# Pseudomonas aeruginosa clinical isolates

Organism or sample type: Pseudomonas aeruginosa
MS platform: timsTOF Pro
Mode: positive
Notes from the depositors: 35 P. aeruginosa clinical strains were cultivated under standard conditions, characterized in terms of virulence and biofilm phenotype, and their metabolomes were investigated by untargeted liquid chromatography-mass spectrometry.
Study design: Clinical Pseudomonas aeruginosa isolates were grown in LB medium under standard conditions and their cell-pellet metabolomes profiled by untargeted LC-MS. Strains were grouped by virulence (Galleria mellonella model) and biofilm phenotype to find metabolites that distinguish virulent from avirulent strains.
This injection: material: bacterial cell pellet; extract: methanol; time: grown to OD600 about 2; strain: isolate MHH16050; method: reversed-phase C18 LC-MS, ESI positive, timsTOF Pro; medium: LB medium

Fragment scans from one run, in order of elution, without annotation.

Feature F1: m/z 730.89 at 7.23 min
  70.73 <100>
  438.08 <86>
  216.85 <46>
  120.32 <42>
  184.96 <37>
  730.89 <30>
  287.91 <30>
  157.09 <29>
  171.00 <28>
  188.93 <22>
  510.10 <21>
  439.10 <20>
  74.69 <19>
  129.24 <18>
  252.86 <17>
  623.24 <16>
  332.13 <14>
  167.02 <14>

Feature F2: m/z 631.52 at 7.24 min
  70.73 <100>
  216.89 <29>
  631.52 <20>
  411.85 <18>
  86.62 <15>
  196.95 <11>
  183.02 <11>
  243.87 <11>
  72.73 <11>
  318.07 <10>
  312.07 <10>
  210.93 <7>
  530.49 <7>
  98.48 <6>
  169.07 <6>
  412.86 <6>
  129.28 <6>
  310.08 <4>

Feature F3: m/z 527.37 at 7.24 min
  110.39 <100>
  70.73 <53>
  314.06 <34>
  86.62 <31>
  226.87 <30>
  527.37 <15>
  216.89 <14>
  210.93 <8>
  315.06 <7>
  183.02 <6>
  437.05 <6>
  83.61 <5>
  111.39 <5>
  84.62 <4>
  93.51 <4>
  208.89 <4>
  98.48 <3>
  71.72 <3>

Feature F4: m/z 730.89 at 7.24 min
  70.73 <100>
  438.08 <51>
  120.32 <48>
  184.96 <36>
  216.85 <34>
  730.89 <26>
  188.94 <26>
  287.92 <24>
  157.09 <20>
  252.86 <20>
  510.10 <18>
  439.10 <17>
  171.00 <17>
  74.69 <15>
  129.24 <14>
  167.02 <14>
  206.90 <14>
  604.84 <13>

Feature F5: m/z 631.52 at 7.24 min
  70.73 <100>
  216.89 <22>
  631.52 <21>
  411.85 <19>
  86.62 <19>
  72.73 <16>
  196.95 <15>
  243.87 <14>
  183.02 <13>
  318.07 <13>
  169.07 <9>
  312.07 <9>
  130.22 <6>
  129.28 <6>
  530.49 <6>
  84.62 <5>
  210.93 <5>
  98.48 <4>

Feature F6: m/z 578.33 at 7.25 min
  70.73 <100>
  120.32 <53>
  216.90 <33>
  244.87 <30>
  428.99 <24>
  578.34 <16>
  331.13 <13>
  86.62 <10>
  106.40 <10>
  98.48 <9>
  101.46 <8>
  84.58 <8>
  71.72 <7>
  225.88 <6>
  115.37 <5>
  245.87 <5>
  471.54 <5>
  110.39 <4>

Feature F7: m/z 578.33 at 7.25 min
  70.73 <100>
  120.32 <42>
  216.90 <25>
  428.99 <25>
  244.87 <22>
  84.58 <11>
  331.13 <10>
  86.62 <9>
  578.33 <9>
  98.48 <8>
  225.88 <7>
  215.87 <7>
  115.37 <6>
  217.90 <6>
  71.72 <6>
  101.46 <5>
  245.87 <4>
  106.40 <4>

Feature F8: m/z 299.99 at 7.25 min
  86.62 <100>
  84.58 <27>
  132.26 <27>
  188.97 <16>
  141.16 <12>
  168.99 <9>
  143.20 <9>
  84.62 <7>
  70.73 <7>
  130.23 <7>
  69.74 <6>
  56.83 <4>
  113.37 <4>
  87.61 <3>
  129.28 <3>
  96.48 <3>
  98.51 <2>
  133.25 <2>

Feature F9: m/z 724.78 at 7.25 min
  70.73 <100>
  532.50 <44>
  86.62 <21>
  171.04 <19>
  116.34 <19>
  180.98 <19>
  442.16 <18>
  533.52 <15>
  198.92 <14>
  483.73 <14>
  312.07 <11>
  84.58 <10>
  187.00 <10>
  90.54 <9>
  387.55 <9>
  200.90 <7>
  369.39 <7>
  188.93 <6>

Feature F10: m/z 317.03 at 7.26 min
  70.73 <100>
  84.58 <59>
  142.17 <37>
  84.62 <36>
  72.73 <34>
  130.22 <29>
  148.11 <24>
  102.44 <20>
  129.28 <18>
  86.62 <18>
  56.83 <12>
  120.32 <11>
  71.72 <7>
  103.43 <7>
  101.46 <6>
  239.88 <6>
  132.26 <5>
  147.13 <5>

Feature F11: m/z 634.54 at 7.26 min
  243.87 <100>
  634.54 <36>
  70.73 <32>
  129.28 <20>
  84.62 <15>
  244.87 <12>
  120.32 <10>
  130.22 <8>
  147.13 <7>
  216.89 <5>
  84.58 <5>
  391.60 <4>
  632.54 <4>
  86.62 <4>
  72.73 <3>
  226.86 <3>
  196.95 <2>
  387.57 <2>

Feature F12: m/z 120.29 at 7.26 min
  92.52 <100>
  65.74 <38>
  120.29 <28>
  66.74 <6>
  63.75 <5>
  79.57 <5>
  120.32 <3>
  77.64 <2>

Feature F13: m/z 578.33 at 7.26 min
  70.73 <100>
  120.32 <54>
  216.90 <32>
  428.99 <26>
  244.87 <25>
  578.33 <13>
  331.13 <11>
  98.48 <10>
  225.87 <8>
  86.62 <7>
  126.25 <7>
  84.58 <7>
  115.37 <6>
  430.00 <6>
  217.90 <6>
  84.62 <5>
  121.32 <5>
  71.72 <4>

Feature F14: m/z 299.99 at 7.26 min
  86.62 <100>
  84.58 <28>
  132.26 <22>
  143.20 <16>
  141.16 <10>
  188.97 <8>
  69.74 <7>
  56.83 <6>
  70.73 <6>
  130.23 <6>
  113.37 <5>
  84.62 <5>
  127.31 <5>
  169.00 <4>
  155.12 <4>
  87.61 <3>
  98.51 <3>
  110.39 <3>

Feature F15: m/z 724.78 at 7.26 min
  70.73 <100>
  532.51 <42>
  86.62 <34>
  171.04 <29>
  198.92 <26>
  116.34 <25>
  180.98 <24>
  84.58 <19>
  293.99 <13>
  533.53 <10>
  442.16 <9>
  102.44 <9>
  60.79 <8>
  483.73 <8>
  312.07 <8>
  369.39 <8>
  200.89 <8>
  130.22 <8>

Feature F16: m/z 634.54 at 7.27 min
  243.87 <100>
  634.54 <34>
  70.73 <27>
  129.28 <15>
  120.32 <12>
  84.62 <12>
  244.87 <11>
  147.13 <9>
  130.22 <6>
  86.62 <5>
  216.89 <4>
  632.54 <4>
  391.60 <3>
  84.58 <3>
  226.86 <3>
  221.88 <2>
  239.88 <2>

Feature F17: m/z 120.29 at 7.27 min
  92.52 <100>
  65.74 <40>
  120.29 <29>
  79.57 <4>
  66.73 <3>
  93.52 <3>
  66.74 <2>

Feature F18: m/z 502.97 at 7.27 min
  84.58 <100>
  102.44 <91>
  86.62 <47>
  258.84 <45>
  196.95 <38>
  148.11 <38>
  130.22 <27>
  224.88 <24>
  70.73 <22>
  240.83 <21>
  56.83 <10>
  197.95 <9>
  212.87 <9>
  103.44 <8>
  276.88 <7>
  72.73 <6>
  259.84 <5>
  241.83 <5>

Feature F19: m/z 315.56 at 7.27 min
  70.73 <100>
  84.62 <32>
  84.58 <30>
  129.28 <26>
  72.73 <26>
  56.83 <25>
  86.62 <20>
  120.32 <16>
  130.22 <12>
  98.51 <12>
  155.12 <12>
  112.42 <12>
  102.44 <7>
  69.74 <6>
  71.72 <6>
  200.93 <5>
  55.84 <5>
  183.02 <4>

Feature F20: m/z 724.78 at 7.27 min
  70.73 <100>
  532.51 <32>
  86.62 <22>
  180.98 <19>
  171.04 <18>
  84.58 <17>
  116.34 <16>
  483.73 <15>
  198.92 <12>
  369.39 <11>
  102.44 <11>
  533.52 <9>
  442.16 <9>
  502.00 <8>
  293.99 <7>
  312.07 <7>
  161.07 <6>
  187.00 <6>

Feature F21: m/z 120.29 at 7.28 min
  92.52 <100>
  65.74 <33>
  120.29 <28>
  93.51 <5>

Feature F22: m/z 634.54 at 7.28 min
  243.87 <100>
  70.73 <43>
  129.28 <41>
  634.54 <34>
  84.62 <22>
  120.32 <18>
  147.13 <13>
  130.22 <12>
  391.60 <9>
  244.87 <8>
  84.58 <6>
  86.62 <5>
  387.56 <5>
  239.88 <4>
  226.86 <3>
  221.88 <3>
  72.72 <3>
  369.40 <3>

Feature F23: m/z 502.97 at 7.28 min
  84.58 <100>
  102.44 <70>
  258.84 <46>
  86.62 <41>
  196.95 <40>
  148.11 <36>
  224.88 <19>
  240.82 <16>
  130.22 <11>
  70.73 <11>
  259.84 <5>
  56.83 <5>
  276.87 <3>
  85.58 <3>
  72.72 <3>
  212.87 <3>
  354.27 <3>
  129.28 <3>

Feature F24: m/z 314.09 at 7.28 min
  70.73 <100>
  200.93 <76>
  155.13 <49>
  112.42 <42>
  86.62 <36>
  84.62 <32>
  84.58 <27>
  169.07 <22>
  129.28 <21>
  56.83 <19>
  196.95 <19>
  120.32 <18>
  98.51 <16>
  72.73 <15>
  69.74 <13>
  141.23 <11>
  130.22 <10>
  239.88 <9>

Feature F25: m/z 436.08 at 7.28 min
  232.88 <100>
  169.07 <47>
  70.73 <39>
  86.62 <32>
  56.83 <29>
  74.69 <23>
  298.00 <22>
  141.20 <20>
  260.87 <20>
  69.74 <14>
  84.62 <11>
  84.58 <11>
  72.73 <11>
  96.52 <10>
  318.05 <9>
  253.89 <9>
  124.32 <9>
  152.13 <9>

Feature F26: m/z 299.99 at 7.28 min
  86.62 <100>
  84.58 <40>
  132.26 <18>
  70.73 <14>
  141.16 <10>
  143.20 <9>
  127.31 <9>
  69.74 <8>
  130.23 <6>
  87.61 <6>
  98.51 <6>
  56.83 <5>
  141.19 <5>
  72.72 <5>
  188.97 <4>
  129.28 <4>
  113.37 <4>
  168.99 <4>

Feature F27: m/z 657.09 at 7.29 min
  314.06 <100>
  70.73 <77>
  657.09 <45>
  638.66 <25>
  86.62 <19>
  216.89 <19>
  339.22 <17>
  225.87 <15>
  315.06 <14>
  180.98 <12>
  639.69 <11>
  207.90 <11>
  83.61 <9>
  210.93 <8>
  84.58 <8>
  101.46 <8>
  208.88 <6>
  197.94 <6>

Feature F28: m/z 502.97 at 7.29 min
  102.44 <100>
  84.58 <87>
  196.95 <40>
  258.84 <39>
  148.11 <38>
  86.62 <34>
  240.82 <22>
  224.88 <20>
  130.22 <18>
  197.95 <6>
  70.73 <4>
  259.84 <4>
  56.83 <4>
  85.56 <3>
  103.43 <3>
  276.87 <3>
  149.11 <3>
  141.16 <2>

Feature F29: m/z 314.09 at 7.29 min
  200.93 <100>
  70.73 <92>
  112.42 <69>
  155.13 <54>
  86.62 <43>
  169.07 <40>
  56.83 <33>
  72.73 <27>
  84.58 <25>
  69.74 <25>
  84.62 <24>
  196.95 <18>
  129.28 <18>
  98.51 <18>
  141.23 <15>
  120.32 <15>
  201.93 <12>
  130.22 <12>

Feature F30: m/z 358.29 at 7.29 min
  86.62 <100>
  132.26 <33>
  84.58 <32>
  70.73 <20>
  180.94 <12>
  198.88 <11>
  88.54 <9>
  74.69 <7>
  246.87 <6>
  226.82 <6>
  200.93 <5>
  200.90 <5>
  102.44 <5>
  139.16 <5>
  214.91 <5>
  72.73 <5>
  87.61 <4>
  70.69 <4>

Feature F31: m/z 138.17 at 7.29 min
  120.29 <100>
  92.52 <33>
  65.74 <27>
  121.28 <6>

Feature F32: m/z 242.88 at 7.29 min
  84.58 <100>
  86.62 <95>
  70.73 <20>
  132.26 <20>
  196.95 <16>
  69.74 <13>
  129.24 <12>
  120.32 <9>
  87.61 <6>
  130.22 <5>
  57.83 <4>
  56.83 <4>
  216.91 <3>
  169.07 <3>
  105.40 <3>
  133.25 <3>
  129.28 <2>
  98.48 <2>

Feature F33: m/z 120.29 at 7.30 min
  92.52 <100>
  120.29 <33>
  65.74 <31>
  93.51 <3>

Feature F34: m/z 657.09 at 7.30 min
  70.73 <100>
  314.06 <73>
  86.62 <23>
  216.89 <18>
  638.66 <18>
  657.09 <17>
  315.06 <14>
  180.98 <13>
  84.58 <11>
  207.90 <10>
  83.61 <9>
  101.46 <9>
  225.88 <8>
  210.93 <8>
  639.69 <7>
  339.22 <6>
  180.00 <6>
  208.88 <6>

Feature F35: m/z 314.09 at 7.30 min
  200.93 <100>
  112.42 <59>
  155.13 <51>
  70.73 <48>
  169.07 <41>
  86.62 <32>
  56.83 <22>
  84.58 <19>
  84.62 <19>
  196.95 <18>
  69.74 <13>
  72.73 <13>
  98.51 <11>
  129.28 <10>
  120.32 <9>
  141.23 <9>
  201.93 <7>
  130.22 <7>

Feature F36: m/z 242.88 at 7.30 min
  84.58 <100>
  86.62 <88>
  132.26 <20>
  129.24 <18>
  70.73 <14>
  69.74 <12>
  196.95 <12>
  56.83 <12>
  120.32 <4>
  87.61 <4>
  130.22 <3>
  98.48 <2>
  85.58 <2>

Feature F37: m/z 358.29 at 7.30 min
  86.62 <100>
  132.26 <34>
  84.58 <28>
  180.94 <12>
  70.73 <12>
  246.87 <10>
  88.54 <9>
  139.16 <8>
  198.89 <8>
  226.82 <7>
  70.69 <7>
  69.74 <6>
  200.93 <6>
  87.61 <5>
  102.44 <5>
  90.54 <4>
  56.83 <4>
  155.09 <4>

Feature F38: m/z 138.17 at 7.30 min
  120.29 <100>
  92.52 <36>
  65.74 <26>
  121.28 <5>

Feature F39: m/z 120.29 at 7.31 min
  92.52 <100>
  120.29 <43>
  65.74 <28>
  93.51 <5>

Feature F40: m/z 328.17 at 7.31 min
  70.73 <100>
  228.91 <67>
  72.73 <17>
  169.07 <5>
  55.84 <5>
  229.91 <4>
  84.58 <3>
  196.95 <3>
  86.62 <3>
  71.72 <2>
  183.02 <2>

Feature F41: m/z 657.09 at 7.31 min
  70.73 <100>
  314.06 <58>
  657.09 <23>
  638.66 <19>
  86.62 <18>
  216.89 <17>
  207.90 <13>
  180.98 <11>
  315.07 <10>
  339.21 <10>
  84.58 <9>
  83.61 <9>
  639.69 <8>
  101.46 <8>
  210.93 <7>
  180.00 <7>
  225.87 <6>
  208.88 <6>

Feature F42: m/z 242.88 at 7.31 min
  84.58 <100>
  86.62 <91>
  132.26 <18>
  196.95 <15>
  129.24 <14>
  56.83 <12>
  70.73 <9>
  69.74 <6>
  85.58 <5>
  120.32 <5>
  197.95 <3>

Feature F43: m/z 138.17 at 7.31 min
  120.29 <100>
  92.52 <32>
  65.74 <21>
  121.28 <6>

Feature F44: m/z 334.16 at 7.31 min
  70.73 <100>
  262.89 <27>
  141.20 <21>
  169.03 <8>
  187.92 <6>
  71.72 <4>
  84.58 <3>
  120.32 <3>
  86.62 <3>
  263.90 <3>
  169.99 <2>
  159.08 <2>
  146.12 <2>

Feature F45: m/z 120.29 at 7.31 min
  92.52 <100>
  120.29 <37>
  65.74 <32>
  93.51 <5>

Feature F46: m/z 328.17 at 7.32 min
  70.73 <100>
  228.91 <67>
  72.73 <24>
  229.91 <7>
  169.07 <6>
  55.84 <4>
  86.62 <4>
  71.72 <4>
  196.95 <4>
  98.48 <3>
  183.02 <2>

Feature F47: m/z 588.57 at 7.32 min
  70.73 <100>
  588.58 <33>
  101.46 <29>
  225.87 <27>
  84.58 <23>
  487.78 <18>
  196.95 <17>
  86.62 <16>
  72.73 <14>
  115.37 <14>
  473.56 <10>
  148.11 <9>
  169.07 <8>
  325.12 <7>
  339.22 <7>
  102.44 <6>
  439.16 <6>
  98.48 <6>

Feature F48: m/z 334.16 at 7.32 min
  70.73 <100>
  262.89 <29>
  141.19 <23>
  187.92 <18>
  84.58 <7>
  169.03 <7>
  71.72 <5>
  146.12 <5>
  118.32 <4>
  120.32 <4>
  263.89 <4>
  86.62 <4>
  142.19 <3>
  159.08 <3>
  169.99 <2>
  115.34 <2>
  188.92 <2>

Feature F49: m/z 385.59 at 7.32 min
  70.73 <100>
  214.91 <82>
  155.09 <29>
  86.62 <25>
  271.92 <24>
  127.28 <11>
  215.91 <8>
  171.04 <8>
  72.73 <6>
  71.72 <5>
  84.58 <4>
  116.34 <4>
  84.62 <4>
  169.07 <3>
  110.39 <3>
  253.89 <2>
  272.92 <2>
  56.83 <2>

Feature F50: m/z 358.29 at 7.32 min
  86.62 <100>
  84.58 <51>
  132.26 <33>
  200.93 <17>
  70.73 <15>
  180.94 <14>
  88.54 <8>
  198.89 <8>
  208.84 <8>
  70.69 <7>
  226.82 <7>
  139.16 <5>
  155.09 <5>
  85.58 <4>
  69.74 <4>
  72.73 <4>
  129.28 <4>
  102.44 <4>

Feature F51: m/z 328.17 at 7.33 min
  228.91 <100>
  70.73 <85>
  72.73 <27>
  169.07 <13>
  229.91 <11>
  196.95 <7>
  86.62 <4>
  71.72 <3>
  55.84 <2>

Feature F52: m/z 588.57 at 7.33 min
  70.73 <100>
  101.46 <33>
  225.87 <28>
  588.57 <28>
  487.78 <26>
  84.58 <24>
  196.95 <24>
  115.37 <18>
  169.07 <15>
  86.62 <15>
  72.73 <14>
  148.11 <12>
  325.12 <10>
  197.94 <7>
  473.56 <7>
  439.16 <6>
  339.22 <6>
  183.02 <5>

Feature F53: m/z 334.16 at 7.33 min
  70.73 <100>
  187.92 <30>
  262.89 <27>
  141.20 <17>
  84.58 <12>
  169.03 <8>
  118.32 <7>
  120.32 <6>
  146.12 <5>
  159.08 <5>
  132.23 <4>
  263.89 <4>
  71.72 <4>
  224.86 <3>
  130.23 <3>
  142.19 <3>
  144.16 <3>
  143.15 <3>

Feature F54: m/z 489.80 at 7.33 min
  70.73 <100>
  120.32 <34>
  216.90 <29>
  244.86 <26>
  243.87 <20>
  244.87 <18>
  341.21 <18>
  86.62 <12>
  147.13 <6>
  98.48 <5>
  342.21 <5>
  130.22 <5>
  217.91 <4>
  71.72 <4>
  489.80 <4>
  84.58 <3>
  242.87 <3>
  72.72 <3>

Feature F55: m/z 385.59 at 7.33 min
  70.73 <100>
  214.91 <68>
  86.62 <25>
  271.92 <20>
  127.28 <17>
  155.09 <16>
  215.91 <9>
  72.73 <7>
  171.04 <7>
  71.72 <5>
  84.62 <4>
  225.91 <4>
  116.34 <3>
  84.58 <3>
  272.93 <2>
  110.39 <2>

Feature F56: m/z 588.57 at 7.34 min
  70.73 <100>
  225.87 <69>
  588.57 <69>
  196.95 <55>
  101.46 <54>
  169.07 <30>
  325.12 <29>
  487.78 <28>
  84.58 <25>
  148.11 <21>
  86.62 <16>
  115.37 <16>
  339.22 <13>
  72.73 <11>
  241.89 <10>
  213.93 <10>
  197.94 <10>
  226.88 <9>

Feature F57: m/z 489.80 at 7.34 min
  70.73 <100>
  120.32 <30>
  244.85 <29>
  216.90 <28>
  244.87 <19>
  341.20 <17>
  243.87 <15>
  86.62 <10>
  147.13 <5>
  130.22 <5>
  342.21 <4>
  98.48 <3>
  217.91 <3>
  489.80 <3>
  71.72 <3>
  84.58 <3>
  126.25 <3>
  245.86 <2>

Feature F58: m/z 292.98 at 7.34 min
  70.73 <100>
  84.58 <51>
  72.72 <35>
  86.62 <27>
  115.37 <14>
  130.22 <13>
  102.44 <13>
  101.46 <9>
  55.84 <9>
  84.62 <8>
  56.83 <7>
  98.48 <5>
  71.72 <4>
  169.07 <4>
  197.94 <4>
  73.72 <3>
  129.28 <3>
  85.58 <3>

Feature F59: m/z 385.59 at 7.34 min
  70.73 <100>
  214.91 <63>
  86.62 <28>
  155.09 <22>
  271.92 <18>
  127.28 <13>
  169.07 <7>
  215.91 <5>
  171.04 <5>
  84.62 <5>
  110.39 <4>
  72.73 <3>
  156.08 <3>
  71.72 <3>
  130.25 <3>
  229.86 <2>
  128.23 <2>
  253.89 <2>

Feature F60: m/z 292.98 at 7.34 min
  70.73 <100>
  84.58 <84>
  72.73 <45>
  86.62 <44>
  115.37 <20>
  130.22 <17>
  101.46 <15>
  102.44 <15>
  56.83 <9>
  55.84 <9>
  169.07 <7>
  98.48 <6>
  84.62 <6>
  197.94 <5>
  196.95 <5>
  148.11 <5>
  225.88 <4>
  129.28 <4>

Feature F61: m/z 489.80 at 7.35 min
  70.73 <100>
  244.85 <34>
  120.32 <30>
  216.90 <29>
  244.87 <19>
  341.21 <18>
  243.87 <15>
  86.62 <9>
  147.13 <7>
  98.48 <5>
  217.90 <4>
  71.72 <4>
  489.80 <3>
  84.58 <3>
  342.21 <3>
  245.87 <3>
  245.86 <2>
  392.59 <2>

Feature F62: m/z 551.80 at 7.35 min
  84.58 <100>
  228.91 <79>
  70.73 <73>
  101.46 <30>
  102.44 <15>
  240.82 <13>
  86.62 <11>
  180.94 <11>
  369.35 <9>
  133.21 <9>
  129.24 <9>
  194.90 <9>
  130.22 <8>
  167.02 <8>
  257.85 <7>
  72.72 <7>
  212.87 <6>
  225.84 <6>

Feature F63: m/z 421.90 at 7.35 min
  70.73 <100>
  141.20 <33>
  169.03 <24>
  350.25 <20>
  184.96 <12>
  252.86 <11>
  120.32 <10>
  71.72 <8>
  166.03 <7>
  255.87 <7>
  157.09 <7>
  86.62 <6>
  234.85 <6>
  72.73 <4>
  84.62 <4>
  142.19 <3>
  60.79 <3>
  351.26 <3>

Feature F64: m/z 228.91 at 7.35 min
  180.98 <100>
  70.73 <43>
  125.28 <22>
  181.98 <9>
  84.58 <5>
  154.01 <4>
  98.48 <4>
  153.12 <4>
  56.80 <3>
  97.50 <3>
  56.83 <3>
  181.96 <3>
  83.61 <3>
  68.73 <3>
  156.08 <2>
  126.27 <2>

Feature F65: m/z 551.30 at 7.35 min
  228.91 <100>
  70.73 <59>
  84.58 <45>
  101.46 <29>
  229.91 <13>
  240.82 <11>
  102.44 <9>
  129.24 <9>
  86.62 <9>
  167.03 <8>
  183.02 <7>
  180.94 <6>
  212.87 <6>
  71.72 <6>
  369.36 <5>
  132.26 <5>
  194.90 <5>
  243.83 <5>

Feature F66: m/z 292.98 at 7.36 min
  70.73 <100>
  84.58 <54>
  86.62 <33>
  72.73 <32>
  115.37 <13>
  130.22 <10>
  102.44 <10>
  55.84 <10>
  101.46 <8>
  56.83 <7>
  71.72 <5>
  169.07 <5>
  196.95 <4>
  84.62 <3>
  197.94 <3>
  87.61 <3>
  98.48 <2>
  225.87 <2>

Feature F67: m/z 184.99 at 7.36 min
  86.62 <100>
  114.38 <24>
  112.42 <24>
  72.69 <18>
  140.21 <12>
  87.61 <9>
  184.99 <4>
  69.74 <4>
  58.80 <3>
  113.40 <3>
  56.83 <3>
  129.24 <3>
  157.13 <3>
  101.46 <2>
  61.75 <2>
  130.24 <2>
  141.20 <2>
  98.48 <2>

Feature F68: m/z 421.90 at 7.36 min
  70.73 <100>
  141.19 <33>
  169.03 <23>
  184.96 <18>
  350.25 <13>
  252.86 <11>
  157.09 <11>
  166.03 <10>
  120.32 <8>
  255.87 <6>
  60.79 <5>
  351.26 <4>
  71.72 <4>
  234.85 <3>
  142.19 <2>
  116.34 <2>

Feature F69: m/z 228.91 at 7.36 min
  180.98 <100>
  70.73 <29>
  125.28 <19>
  181.97 <8>
  154.08 <3>
  71.72 <3>
  153.12 <3>
  84.58 <3>
  98.48 <3>
  181.96 <3>

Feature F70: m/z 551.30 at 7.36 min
  228.91 <100>
  70.73 <42>
  84.58 <38>
  101.46 <21>
  229.91 <12>
  240.82 <10>
  86.62 <8>
  129.24 <7>
  183.02 <7>
  257.86 <7>
  194.90 <7>
  369.35 <6>
  242.85 <6>
  102.44 <5>
  132.26 <5>
  212.86 <4>
  501.94 <4>
  167.02 <4>

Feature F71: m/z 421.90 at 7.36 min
  70.73 <100>
  141.20 <31>
  169.03 <21>
  184.96 <12>
  350.25 <11>
  120.32 <10>
  252.86 <8>
  166.04 <7>
  157.09 <6>
  86.62 <5>
  255.87 <4>
  60.79 <4>
  206.90 <3>
  110.39 <3>
  234.85 <3>
  71.72 <3>
  126.25 <2>
  116.34 <2>

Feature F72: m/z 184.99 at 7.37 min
  86.62 <100>
  72.69 <66>
  114.38 <42>
  140.21 <32>
  112.41 <27>
  157.13 <11>
  184.99 <8>
  184.93 <8>
  113.33 <6>
  69.74 <6>
  57.83 <6>
  87.61 <5>
  74.63 <4>
  97.49 <4>
  79.61 <4>
  56.83 <4>
  145.12 <4>
  92.52 <4>

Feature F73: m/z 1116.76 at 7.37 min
  84.58 <100>
  101.46 <81>
  747.31 <58>
  70.73 <52>
  879.42 <43>
  615.04 <38>
  228.91 <34>
  129.24 <32>
  212.87 <29>
  880.46 <28>
  225.84 <27>
  357.34 <26>
  748.33 <26>
  180.94 <25>
  240.82 <24>
  239.84 <23>
  194.90 <23>
  616.04 <22>

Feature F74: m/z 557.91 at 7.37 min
  244.85 <100>
  70.73 <73>
  120.32 <37>
  136.20 <35>
  245.86 <13>
  282.93 <10>
  86.62 <4>
  243.87 <4>
  121.32 <4>
  91.53 <3>
  119.30 <3>
  84.58 <2>
  283.94 <2>
  137.20 <2>
  311.01 <2>
  72.72 <2>
  408.74 <2>
